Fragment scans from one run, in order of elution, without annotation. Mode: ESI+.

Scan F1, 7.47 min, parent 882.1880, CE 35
strong (>30%): 136.0753 178.2861 682.3616 714.0511 738.9062 802.0850 802.4221 861.9553 862.0419 862.1232
medium (5-30%): 120.0803 671.3654 714.3870 802.7572 861.7106 875.5621 877.7911 879.2592 879.9645 880.2670

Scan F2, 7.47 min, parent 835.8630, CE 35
strong (>30%): 136.0752 178.2890 682.3641 713.7192 802.4208
medium (5-30%): 671.0331 671.3646 671.7017 738.9069 739.4082 750.3417 802.0892 802.7570 832.7495 834.2286 834.3337

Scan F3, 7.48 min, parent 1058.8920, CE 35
strong (>30%): 178.2875 1034.0455 1034.1473 1034.2495 1054.7542 1056.4952
medium (5-30%): 919.9806 1033.9458 1034.4503 1053.7795 1054.6467 1055.0304 1055.6361 1056.2723 1056.7539 1057.2222 1058.8931

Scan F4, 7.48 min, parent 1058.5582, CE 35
strong (>30%): 178.2928 1056.2869 1058.5555
medium (5-30%): 178.2823 919.9805 1034.2452 1034.4476 1034.6469 1034.8478 1044.7501 1050.0228 1051.2872 1053.1775 1053.4833 1053.6815 1054.6163 1055.1460 1055.5441 1056.1562 1056.5697

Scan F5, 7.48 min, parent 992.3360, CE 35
strong (>30%): 136.0752 237.1338 747.4107 940.3157 940.4954 987.8651 988.6489 988.9028 989.1510 989.7073 990.0772 990.3278 990.4559 990.6989

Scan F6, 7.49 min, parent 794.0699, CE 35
strong (>30%): 136.0751 178.2886 671.0307 671.3651 671.7028 682.3635 682.8655 708.0486 708.3817 713.7181 714.0518 714.3880 738.8197 739.4047 749.8386 786.7685 791.0526

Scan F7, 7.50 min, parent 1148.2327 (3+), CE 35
strong (>30%): 110.0708 138.0544 149.6026 149.6127 149.6231 204.0860 274.0914
medium (5-30%): 126.0547 129.1016 149.5943 149.6328 168.0650 186.0755 366.1384 1126.5042 1133.9485 1136.9548 1137.6769 1142.0061 1142.4452 1142.7970 1144.1002 1144.8174 1145.0928 1170.6156 1228.9452 1312.3335 1424.8596

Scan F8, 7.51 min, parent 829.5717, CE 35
strong (>30%): 829.5729
medium (5-30%): 129.1018 817.0668 817.1918 827.4447 827.5731
weak (<5%): 120.0804 171.1124 187.1073 213.0864 314.1342 816.4413 816.5682 816.6909 816.8166 816.9417 817.3174 824.0663 824.1948 824.3185 827.1958 827.3201 827.6954 827.8198 827.9450

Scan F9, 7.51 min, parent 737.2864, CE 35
strong (>30%): 726.2812 726.5044 735.7314 737.2881
medium (5-30%): 120.0804 129.1018 178.2897 187.1073 213.0864 724.2766 724.3888 726.0597 726.1697 726.3937 726.6158 726.7267 726.8389 732.7281 732.9509 733.3991 735.3990 735.5087 735.6205

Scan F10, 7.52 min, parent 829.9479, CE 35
strong (>30%): 829.9438
medium (5-30%): 129.1018 816.9415 817.0665 817.1913 827.4465 827.5712 827.6956
weak (<5%): 120.0804 171.1123 178.2889 187.1073 213.0864 816.5671 816.6936 816.8157 817.3166 817.4433 817.5669 823.9489 824.1945 824.3209 824.4440 827.3195 827.8225 827.9471

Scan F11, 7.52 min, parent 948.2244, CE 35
strong (>30%): 948.2220
medium (5-30%): 129.1018 933.5033 933.6449 933.9323 945.5087 945.6504 945.7943
weak (<5%): 120.0804 171.1123 187.1074 213.0864 314.1342 916.6414 932.9338 933.0748 933.2190 933.3594 933.7880 934.0754 941.6476 941.7898 941.9337 945.3618 945.9371 946.0800 946.2198

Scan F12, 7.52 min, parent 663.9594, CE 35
strong (>30%): 663.9591
medium (5-30%): 653.8544 653.9545 662.1585 662.2581 662.3572
weak (<5%): 120.0803 129.1017 178.2853 187.1073 213.0862 639.5018 652.3528 653.5518 653.6537 653.7530 654.0541 654.1542 654.3549 656.5474 656.6533 659.4538 659.6562 659.7560 659.8561 661.9562 662.0582

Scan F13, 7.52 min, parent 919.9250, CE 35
strong (>30%): 919.9273
medium (5-30%): 129.1019 187.1076
weak (<5%): 120.0805 149.6149 188.1110 215.1024 228.0981 240.1344 889.0576 889.2001 889.3414 889.4850 904.6344 905.0615 913.3458 913.4969 917.0689 917.2086 917.3528 917.4975 917.6360 917.7832 917.9202

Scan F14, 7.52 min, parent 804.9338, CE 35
strong (>30%): 804.9368
medium (5-30%): 129.1019 187.1076
weak (<5%): 120.0804 178.2907 215.1024 777.9240 778.0500 778.1760 778.4238 791.8043 795.9263 799.1754 802.5594 802.6841 802.8105 802.9335 803.0620 803.1925

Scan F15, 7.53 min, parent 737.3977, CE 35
strong (>30%): 737.3981
medium (5-30%): 120.0803 129.1017 178.2889 187.1073 726.1705 726.2794 726.3929 726.5034 726.6151 726.7255 726.8375 732.7280 732.9499 735.3957 735.5081 735.6180 735.7296 735.8411
weak (<5%): 213.0864 732.6154 732.8383 734.0633

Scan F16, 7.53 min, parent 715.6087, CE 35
strong (>30%): 715.6141
medium (5-30%): 187.1077
weak (<5%): 120.0804 129.1019 178.2929 215.1026 228.0982 710.8331 710.9451 713.7243 713.8361 713.9458 714.0571

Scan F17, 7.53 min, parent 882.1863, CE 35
strong (>30%): 149.6031 149.6128 149.6229 626.8365 738.9033 750.3416 759.4077 802.0867 802.4199 802.7532 861.6973 861.7880 861.8773 862.0384 875.8557 877.6359 879.0209 879.2983 879.5157 880.1834

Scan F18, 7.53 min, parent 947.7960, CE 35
strong (>30%): 947.7928
medium (5-30%): 129.1017 178.2880 213.0863 314.1340 916.4949 933.0770 933.2139 933.3576 933.4999 933.6425 933.7872 933.9304 941.6406 941.7831 943.4998 945.5067 945.6479 945.7937 945.9334
weak (<5%): 120.0803 919.7797 932.7870 934.0768 939.6439 941.9284 945.3651 946.0783

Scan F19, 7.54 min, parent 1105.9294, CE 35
strong (>30%): 1105.9237
weak (<5%): 122.8606 122.8792 122.8977 122.9163 122.9349 129.1017 178.2839 178.2939 213.0863 314.1343 1069.0836 1069.2440 1072.7391 1088.2468 1088.4189 1088.5863 1088.7479 1088.9156 1089.0823 1098.7551 1102.5947 1102.7637 1102.9186 1103.0883 1103.2549 1103.4230 1103.5834

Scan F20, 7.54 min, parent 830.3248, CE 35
strong (>30%): 830.3207
medium (5-30%): 120.0804 129.1017 171.1122 178.2886 187.1072 213.0862 816.5674 816.9397 817.0640 817.1905 817.3144 817.4409 817.5667 824.1902 824.3157 824.5695 827.4446 827.5690 827.6944 827.8198 827.9456 828.0698
weak (<5%): 314.1339 815.0625 816.8179 820.9426 822.6846

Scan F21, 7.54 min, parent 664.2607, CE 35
strong (>30%): 664.2564
medium (5-30%): 120.0801 129.1015 178.2920 653.6512 653.8523 653.9517 654.0510 659.6542 659.7522 662.0566 662.1534 662.2566 662.3565 662.4557 662.5553
weak (<5%): 187.1068 653.5502 653.7508 654.2534 656.7570 656.9525 658.1464 658.2545 659.2547 659.4515 659.5556 662.6602

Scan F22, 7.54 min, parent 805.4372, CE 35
strong (>30%): 187.1077 805.4382
medium (5-30%): 120.0805 129.1020 149.6031 149.6136 149.6236 188.1110 215.1024 228.0983 777.9260 778.1737 778.2988 778.4242 799.3090 802.6871 802.8074 802.9351 803.0600 803.1867

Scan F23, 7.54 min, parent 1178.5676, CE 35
strong (>30%): 204.0864 274.0918 292.1027 1097.5909 1121.7925 1122.0435 1142.0476 1178.5608
medium (5-30%): 126.0547 138.0548 144.0653 186.0760 217.0818 1121.6666 1121.9194 1122.1704 1122.2953 1141.9218 1142.1742 1142.2994 1142.4246

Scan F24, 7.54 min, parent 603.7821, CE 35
strong (>30%): 603.7809
medium (5-30%): 120.0802 129.1017 178.2903 357.1799 594.4139 594.5040 594.5945 594.6857 601.9633 602.0536 602.1449 602.2350
weak (<5%): 187.1071 574.1907 589.3233 594.7775

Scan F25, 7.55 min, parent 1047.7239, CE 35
strong (>30%): 186.0756 204.0860 274.0914 292.1023
medium (5-30%): 126.0545 138.0544 144.0650 161.0915 178.2894 189.0865 217.0814 997.1513 997.2618 997.7063

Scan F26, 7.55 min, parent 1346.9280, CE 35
strong (>30%): 274.0916 1097.5944 1282.0530 1305.0573 1305.2014 1305.3474 1346.9309
medium (5-30%): 126.0545 138.0544 144.0651 178.2927 186.0757 204.0861 217.0813 292.1025 1098.5973 1281.7635 1281.9080 1282.1969 1282.3384 1282.4797 1282.6250 1304.7687 1304.9146 1305.4880 1305.6333 1305.7782

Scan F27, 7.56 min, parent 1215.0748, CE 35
strong (>30%): 274.0922 292.1030 1215.0769
medium (5-30%): 126.0548 167.0337 186.0761 197.0443 204.0865 217.0819 275.0954 1097.5939 1098.5966 1178.3121 1178.4388 1178.5658 1178.6881 1178.8143 1178.9407 1179.0670

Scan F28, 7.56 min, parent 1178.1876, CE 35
strong (>30%): 186.0758 204.0862 274.0917 292.1028 1121.6716 1121.9203
medium (5-30%): 126.0546 138.0545 144.0652 217.0816 1097.5953 1098.5966 1121.5437 1121.7941 1122.0460 1122.1744 1141.9253 1142.0526 1142.1797 1142.4283 1178.1844

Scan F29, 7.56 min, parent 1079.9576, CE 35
strong (>30%): 274.0914 292.1022
medium (5-30%): 126.0545 167.0332 186.0755 204.0859 217.0814 275.0946 1047.4979 1079.9524

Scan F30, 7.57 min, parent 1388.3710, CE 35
strong (>30%): 204.0864 274.0920 292.1029 1097.5933 1346.4963 1346.6414 1346.7852 1346.9301 1347.0724 1388.3677
medium (5-30%): 121.0282 126.0547 138.0547 144.0654 167.0337 186.0760 197.0443 217.0818 275.0954 1098.5955 1304.9106 1305.0569 1305.2014 1323.6340 1323.7805 1346.3489 1347.2186 1347.3618

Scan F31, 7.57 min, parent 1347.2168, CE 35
strong (>30%): 126.0546 186.0758 204.0862 274.0917 292.1026 1097.5957 1098.5975 1282.1970 1305.0587 1305.2025 1305.3445 1305.4901 1305.6339 1347.2191
medium (5-30%): 138.0546 144.0651 167.0334 178.2899 217.0816 1281.7650 1281.9072 1282.0502 1282.3419 1282.4824 1282.6274 1304.9177 1305.7771 1305.9172

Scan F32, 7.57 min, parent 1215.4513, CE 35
strong (>30%): 274.0916 1178.6909
medium (5-30%): 126.0545 138.0545 167.0334 178.2895 186.0757 204.0861 217.0815 275.0950 292.1024 1097.5944 1098.5977 1122.1727 1158.3096 1178.3098 1178.4390 1178.5645 1178.8157 1178.9409 1215.4545

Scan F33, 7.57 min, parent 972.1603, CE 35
strong (>30%): 274.0917
medium (5-30%): 126.0545 161.0916 167.0334 178.2831 178.2930 186.0758 189.0866 204.0863 217.0815 275.0951 292.1027

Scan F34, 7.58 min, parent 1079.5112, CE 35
strong (>30%): 178.2887 274.0917 292.1025
medium (5-30%): 121.0280 126.0545 138.0544 167.0334 186.0757 189.0865 204.0862 217.0815 275.0950 1047.7252 1047.8354

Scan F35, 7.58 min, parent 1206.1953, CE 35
strong (>30%): 274.0917 292.1024 1169.4357 1169.8102 1206.1971
medium (5-30%): 126.0545 138.0545 186.0757 204.0861 275.0950 1026.5575 1027.5599 1149.5570 1169.3046 1169.5596 1169.6851 1169.9368 1170.0618

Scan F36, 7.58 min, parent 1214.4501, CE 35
strong (>30%): 178.2865 274.0918 292.1027 1178.3134 1178.4412 1178.5677
medium (5-30%): 126.0545 138.0546 167.0335 186.0757 197.0441 204.0863 217.0816 1097.5969 1121.7991 1142.1823 1158.0570 1158.4325 1178.1860 1178.6932 1178.8218

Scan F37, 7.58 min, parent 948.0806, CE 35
strong (>30%): 948.0792
medium (5-30%): 129.1017 178.2852 933.3571 933.4984 933.7869
weak (<5%): 171.1124 178.2948 213.0862 314.1343 933.6413 933.9276 934.0723 941.6422 941.9284 942.4855 945.2182 945.5045 945.6467 945.7938 945.9380 946.0733

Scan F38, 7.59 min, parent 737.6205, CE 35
strong (>30%): 737.6187
medium (5-30%): 178.2897 726.3914 726.5034
weak (<5%): 120.0803 129.1017 724.4970 725.8350 726.0573 726.1686 726.2799 726.6135 726.7249 726.8351 726.9479 729.4963 729.8346 730.9524 731.3979 732.5069 732.6172 732.7302 735.5088 735.6174 735.7274 735.8414 735.9481 736.0623

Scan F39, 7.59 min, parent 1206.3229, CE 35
strong (>30%): 274.0913 292.1023 1169.5573
medium (5-30%): 126.0545 138.0544 178.2851 186.0756 204.0859 275.0941 1026.5570 1027.5607 1149.5525 1169.3042 1169.4279 1169.6824 1169.8076 1169.9296 1170.3032 1206.3174

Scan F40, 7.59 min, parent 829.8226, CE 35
strong (>30%): 829.8199
medium (5-30%): 129.1017 817.0640 817.1887 827.4434 827.5671
weak (<5%): 120.0803 178.2842 187.1072 213.0861 240.1337 314.1341 802.3118 816.5664 816.6911 816.9414 817.3133 817.4396 821.5865 823.9393 824.0727 824.1904 824.3197 827.1899 827.3184 827.6936 827.8189

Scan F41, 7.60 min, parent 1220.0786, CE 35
strong (>30%): 149.6051 149.6153 204.0860 274.0913 292.1024 1147.7903 1183.6880 1183.8152 1183.9363 1184.0627 1184.1903 1220.0754
medium (5-30%): 126.0545 138.0545 144.0648 149.5956 149.6250 186.0756 189.0865 217.0813 1097.5905 1127.0345 1147.5438 1171.5764 1183.1792 1183.3119 1183.4359 1183.5652

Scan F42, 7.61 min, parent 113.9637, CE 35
strong (>30%): 71.0288
medium (5-30%): 40.9871 42.0337 58.9976 62.0236 80.0341 82.0135
weak (<5%): 41.0384 44.0493

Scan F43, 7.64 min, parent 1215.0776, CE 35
strong (>30%): 204.0862 274.0917 292.1026 1215.0771
medium (5-30%): 126.0546 138.0545 178.2878 186.0757 197.0440 275.0952 1097.5964 1098.5961 1178.1847 1178.4369 1178.5648 1178.6887 1178.8142 1178.9421 1179.0685 1182.9291

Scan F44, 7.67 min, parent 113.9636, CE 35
strong (>30%): 71.0288
medium (5-30%): 40.9870 42.0336 58.9975 62.0235 80.0340 82.0134
weak (<5%): 41.0384 44.0493

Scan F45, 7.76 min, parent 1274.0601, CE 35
strong (>30%): 1274.0643
medium (5-30%): 119.0814 129.1021 136.0756 141.5773 141.5930 141.6087 141.6244 226.1189 230.1138 354.1776 358.1725 462.2203 469.2049 575.3049 761.4046 874.4882 1272.0585 1272.2018 1272.3508
weak (<5%): 120.0806 141.6402 159.0916 195.0764 242.1865 598.2479 729.2890 1268.2064

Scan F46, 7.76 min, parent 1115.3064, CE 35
strong (>30%): 148.0600 462.2186 761.4026 874.4852 1115.3047
medium (5-30%): 120.0803 129.1018 230.1132 358.1715 575.3026 875.4888 1096.6708 1096.7974 1096.9230 1097.0493

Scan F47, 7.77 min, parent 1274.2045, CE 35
strong (>30%): 1274.2026
medium (5-30%): 129.1018 141.6084 178.2884 230.1133 358.1715 462.2187 575.3018
weak (<5%): 120.0803 136.0752 141.5767 141.5926 141.6243 141.6402 226.1183 354.1763 469.2032 674.3708 729.2864 761.4023 874.4846 1253.6272 1267.9091 1268.2074 1271.9147 1272.0573 1272.2039 1272.3457

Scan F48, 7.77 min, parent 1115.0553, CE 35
strong (>30%): 148.0600 462.2187 761.4022 874.4849 1096.6719 1096.9215 1115.0533
medium (5-30%): 120.0803 129.1018 230.1132 358.1716 575.3027 1096.5443 1096.7965 1097.1741 1113.1754

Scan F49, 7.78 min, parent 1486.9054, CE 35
strong (>30%): 1486.9125
medium (5-30%): 129.1020 165.1915 165.2100 226.1187 230.1136 354.1776 358.1724 462.2202 469.2050 575.3053 729.2898 761.4059
weak (<5%): 119.0812 120.0805 136.0755 165.1544 165.1730 165.2285 165.2469 195.0762 337.1510 598.2482 874.4865 1086.4548 1317.6913 1427.2192 1464.7621

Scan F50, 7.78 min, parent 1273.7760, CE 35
strong (>30%): 129.1017 141.6084 141.6244 141.6402 141.6562 226.1182 230.1133 354.1763 358.1714 462.2187 575.3023 729.2863 761.4017 874.4814 1253.6266 1268.3351 1268.4849 1270.0612 1272.0598 1272.2002
medium (5-30%): 120.0803 141.6720 178.2889 469.2043 674.3725 762.4061 1241.8977 1266.3362

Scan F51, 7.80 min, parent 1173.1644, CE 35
strong (>30%): 217.0816 245.0766 1173.1617
medium (5-30%): 129.1017 148.0601 178.2917 376.1169 462.2194 575.3038 761.4043 874.4894 1151.7274 1151.8632 1152.0081 1152.1549

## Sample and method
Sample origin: Homo sapiens
Mass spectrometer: Thermo Orbitrap Fusion Lumos Tribrid
Method: reversed-phase positive
Material: bone marrow serum
Time: day 28 after CAR T infusion
Treatment: CD19 CAR T cell therapy
Clinical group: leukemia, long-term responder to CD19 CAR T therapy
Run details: sample source: Bone marrow serum
Data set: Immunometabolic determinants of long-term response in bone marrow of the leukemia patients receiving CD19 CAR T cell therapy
